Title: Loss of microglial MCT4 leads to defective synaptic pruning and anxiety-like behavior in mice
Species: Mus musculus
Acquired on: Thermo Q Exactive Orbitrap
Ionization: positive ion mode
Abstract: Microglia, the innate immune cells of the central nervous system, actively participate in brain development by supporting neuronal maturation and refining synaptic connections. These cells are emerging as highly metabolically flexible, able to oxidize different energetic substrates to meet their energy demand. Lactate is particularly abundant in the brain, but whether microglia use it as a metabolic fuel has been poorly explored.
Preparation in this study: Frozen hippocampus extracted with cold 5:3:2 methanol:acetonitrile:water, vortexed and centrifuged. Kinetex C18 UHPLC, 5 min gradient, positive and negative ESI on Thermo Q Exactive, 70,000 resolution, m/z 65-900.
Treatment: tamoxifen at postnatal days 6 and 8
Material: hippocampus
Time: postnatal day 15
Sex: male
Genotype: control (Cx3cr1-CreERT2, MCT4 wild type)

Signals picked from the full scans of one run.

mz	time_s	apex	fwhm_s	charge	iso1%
123.049	106	4.9e5	8	-	-
171.149	106	4.0e5	72	-	-
158.986	106	3.8e5	8	-	-
141.983	106	3.4e5	26	-	-
140.986	106	2.5e5	14	-	-
90.507	106	2.0e5	11	-	-
124.087	106	1.8e5	6	-	-
608.386	106	1.6e5	1	-	-
123.081	106	1.1e5	67	-	-
119.026	106	1.0e5	9	-	-
182.994	106	9.9e4	3	-	-
103.037	106	8.8e4	5	-	-
164.144	106	7.1e4	4	-	-
169.978	106	7.2e5	8	-	-
208.040	106	5.7e5	7	-	-
90.009	106	4.8e5	5	-	-
88.509	106	4.7e5	7	-	-
212.143	106	4.6e5	72	1	19
153.994	106	4.5e5	8	-	-
328.916	106	4.0e5	7	-	-
223.989	106	3.9e5	9	-	-
109.524	106	3.6e5	9	-	-
176.144	106	3.6e5	3	-	-
185.115	106	3.1e5	11	-	-
167.999	106	2.6e5	8	-	-
195.994	106	2.2e5	16	-	-
159.084	106	1.9e5	5	-	-
215.126	106	1.8e5	1	-	-
122.097	106	1.5e5	11	-	-
149.024	106	1.5e5	2	-	-
223.094	106	1.2e5	1	-	-
137.000	106	1.0e5	8	-	-
88.039	106	7.3e4	6	-	-
169.006	106	7.0e4	5	-	-
95.086	106	7.0e4	4	-	-
166.991	106	6.5e4	1	-	-
222.017	106	6.3e4	5	-	-
68.993	106	6.2e5	6	-	-
170.118	106	2.2e5	1	-	-
113.017	106	2.0e5	10	-	-
103.050	106	1.1e5	67	-	-
400.369	106	1.0e5	4	-	-
135.992	106	9.1e4	4	-	-
132.035	106	8.4e4	4	-	-
155.987	107	3.0e5	9	-	-
118.032	107	1.4e5	5	-	-
251.125	107	1.1e5	2	-	-
85.065	107	7.1e4	61	-	-
125.096	107	6.2e4	3	-	-
215.979	107	5.4e5	2	-	-
239.175	107	2.5e5	4	-	-
102.091	107	2.2e5	3	-	-
300.278	107	1.8e5	4	2	31
91.006	107	1.7e5	8	-	-
351.951	107	1.3e5	1	-	-
300.528	107	1.3e5	3	-	-
113.107	107	1.2e5	1	-	-
165.983	107	9.1e4	7	-	-
150.996	107	6.6e4	6	-	-
400.035	107	1.3e5	5	-	-
246.218	107	8.6e4	1	-	-
116.524	107	4.7e4	6	-	-
169.123	107	4.7e4	5	-	-
80.049	107	4.5e4	7	-	-
172.153	107	4.3e4	3	-	-
115.075	107	4.3e4	4	-	-
69.045	108	7.3e5	17	-	-
198.128	108	7.3e5	2	1	13
180.045	108	6.4e5	7	-	-
110.016	108	5.7e5	4	-	-
110.016	108	5.3e5	4	-	-
213.983	108	3.8e5	9	-	-
154.984	108	3.3e5	6	-	-
154.985	108	3.1e5	4	-	-
171.100	108	2.7e5	4	-	-
271.079	108	2.0e5	1	-	-
110.026	108	1.3e5	9	-	-
124.544	108	1.2e5	8	-	-
178.991	108	1.2e5	12	-	-
143.011	108	1.1e5	8	-	-
91.505	108	8.7e4	10	-	-
309.168	108	8.4e4	2	-	-
202.126	108	7.2e4	2	-	-
163.991	108	6.8e4	8	-	-
599.548	108	6.8e4	3	-	-
108.023	108	6.2e4	4	-	-
162.575	108	5.5e4	4	-	-
149.988	108	4.3e4	3	-	-
128.071	108	4.1e4	4	-	-
130.522	108	1.6e5	7	-	-
117.066	108	1.0e5	7	-	-
123.046	108	7.8e4	5	-	-
202.144	108	5.3e4	1	-	-
190.958	108	5.0e4	7	-	-
195.138	108	4.6e4	6	-	-
181.123	108	4.3e4	2	-	-
68.993	108	4.4e5	4	-	-
88.509	108	4.2e5	2	-	-
321.131	108	2.6e5	1	-	-
116.107	108	1.7e5	7	-	-
